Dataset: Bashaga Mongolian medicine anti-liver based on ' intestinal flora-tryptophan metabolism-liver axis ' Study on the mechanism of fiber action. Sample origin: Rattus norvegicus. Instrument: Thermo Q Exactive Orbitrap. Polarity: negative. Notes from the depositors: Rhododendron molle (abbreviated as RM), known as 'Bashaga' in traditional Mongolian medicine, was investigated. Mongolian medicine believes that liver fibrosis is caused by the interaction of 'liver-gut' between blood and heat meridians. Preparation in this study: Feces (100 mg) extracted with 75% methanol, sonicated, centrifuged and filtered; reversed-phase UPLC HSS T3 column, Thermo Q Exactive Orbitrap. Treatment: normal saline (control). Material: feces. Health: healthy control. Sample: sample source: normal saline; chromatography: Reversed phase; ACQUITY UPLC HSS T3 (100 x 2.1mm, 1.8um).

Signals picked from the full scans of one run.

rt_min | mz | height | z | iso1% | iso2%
2.33 | 209.949 | 1.4e5 | - | - | -
2.33 | 278.853 | 7.5e4 | - | - | -
2.33 | 391.136 | 6.4e4 | - | - | -
2.33 | 309.856 | 6.1e4 | - | - | -
2.33 | 159.893 | 4.7e4 | - | - | -
2.33 | 241.882 | 4.4e4 | - | - | -
2.33 | 182.919 | 3.3e4 | - | - | -
2.33 | 188.932 | 1.9e4 | - | - | -
2.36 | 261.851 | 2.1e5 | - | - | -
2.36 | 252.916 | 2.0e5 | - | - | -
2.36 | 352.854 | 1.5e5 | - | - | -
2.36 | 146.922 | 1.2e5 | - | - | -
2.36 | 145.930 | 1.0e5 | - | - | -
2.36 | 225.897 | 8.4e4 | - | - | -
2.36 | 246.955 | 8.2e4 | - | - | -
2.36 | 262.858 | 7.8e4 | - | - | -
2.36 | 199.850 | 6.3e4 | - | - | -
2.36 | 163.940 | 5.4e4 | - | - | -
2.36 | 243.992 | 5.3e4 | - | - | -
2.36 | 305.018 | 5.0e4 | - | - | -
2.36 | 233.931 | 4.9e4 | - | - | -
2.36 | 123.945 | 4.1e4 | - | - | -
2.39 | 144.922 | 2.5e5 | - | - | -
2.39 | 171.910 | 2.5e5 | - | - | -
2.39 | 129.018 | 2.2e5 | - | - | -
2.39 | 100.932 | 1.7e5 | - | - | -
2.39 | 116.920 | 1.5e5 | - | - | -
2.39 | 536.147 | 1.1e5 | - | - | -
2.39 | 247.028 | 1.0e5 | - | - | -
2.39 | 113.925 | 6.0e4 | - | - | -
2.39 | 132.899 | 5.3e4 | - | - | -
2.42 | 326.092 | 5.0e5 | - | - | -
2.42 | 257.114 | 4.6e5 | - | - | -
2.42 | 257.971 | 4.5e5 | - | - | -
2.42 | 361.126 | 4.4e5 | - | - | -
2.42 | 401.131 | 3.4e5 | - | - | -
2.42 | 260.114 | 3.0e5 | - | - | -
2.42 | 665.215 | 2.7e5 | - | - | -
2.42 | 563.183 | 2.5e5 | - | - | -
2.42 | 320.045 | 2.5e5 | - | - | -
2.42 | 418.121 | 2.5e5 | - | - | -
2.42 | 399.115 | 2.2e5 | - | - | -
2.42 | 591.178 | 2.1e5 | 1 | 24 | -
2.42 | 198.088 | 2.0e5 | - | - | -
2.42 | 236.023 | 2.0e5 | - | - | -
2.42 | 545.172 | 1.9e5 | - | - | -
2.42 | 261.007 | 1.8e5 | - | - | -
2.42 | 723.220 | 1.8e5 | - | - | -
2.42 | 677.214 | 1.7e5 | - | - | -
2.42 | 473.151 | 1.7e5 | - | - | -
2.42 | 240.968 | 1.7e5 | - | - | -
2.42 | 358.162 | 1.7e5 | - | - | -
2.42 | 347.110 | 1.7e5 | - | - | -
2.42 | 561.168 | 1.6e5 | - | - | -
2.42 | 711.220 | 1.6e5 | - | - | -
2.42 | 519.157 | 1.5e5 | - | - | -
2.42 | 187.072 | 1.5e5 | - | - | -
2.42 | 424.183 | 1.4e5 | - | - | -
2.42 | 228.099 | 1.4e5 | - | - | -
2.42 | 167.038 | 1.4e5 | - | - | -
2.42 | 108.019 | 1.4e5 | - | - | -
2.42 | 809.256 | 1.4e5 | - | - | -
2.42 | 608.169 | 1.3e5 | - | - | -
2.42 | 517.177 | 1.3e5 | - | - | -
2.42 | 603.178 | 1.3e5 | - | - | -
2.42 | 190.071 | 1.2e5 | - | - | -
2.42 | 557.045 | 1.2e5 | - | - | -
2.42 | 635.204 | 1.2e5 | - | - | -
2.42 | 735.219 | 1.2e5 | - | - | -
2.42 | 179.001 | 1.2e5 | - | - | -
2.42 | 150.055 | 1.2e5 | - | - | -
2.42 | 350.110 | 1.1e5 | - | - | -
2.42 | 300.120 | 1.1e5 | - | - | -
2.42 | 296.081 | 1.1e5 | - | - | -
2.42 | 341.109 | 1.1e5 | - | - | -
2.42 | 827.267 | 1.0e5 | - | - | -
2.42 | 201.051 | 9.7e4 | - | - | -
2.42 | 295.104 | 9.4e4 | - | - | -
2.42 | 258.110 | 9.2e4 | - | - | -
2.42 | 413.130 | 9.0e4 | - | - | -
2.42 | 232.119 | 8.0e4 | - | - | -
2.42 | 339.094 | 7.7e4 | - | - | -
2.42 | 307.061 | 7.7e4 | - | - | -
2.42 | 391.102 | 7.0e4 | - | - | -
2.42 | 797.257 | 6.6e4 | - | - | -
2.42 | 485.151 | 6.6e4 | - | - | -
2.42 | 276.073 | 6.4e4 | - | - | -
2.42 | 383.120 | 6.3e4 | - | - | -
2.42 | 264.074 | 5.8e4 | - | - | -
2.42 | 311.099 | 5.8e4 | - | - | -
2.42 | 220.082 | 5.8e4 | - | - | -
2.42 | 266.034 | 5.7e4 | - | - | -
2.42 | 721.204 | 5.7e4 | - | - | -
2.42 | 663.107 | 5.5e4 | - | - | -
2.46 | 172.061 | 5.0e5 | - | - | -
2.46 | 186.040 | 4.1e5 | - | - | -
2.46 | 320.099 | 3.4e5 | - | - | -
2.46 | 243.062 | 3.1e5 | - | - | -
2.46 | 301.104 | 2.7e5 | - | - | -
2.46 | 337.045 | 2.3e5 | - | - | -
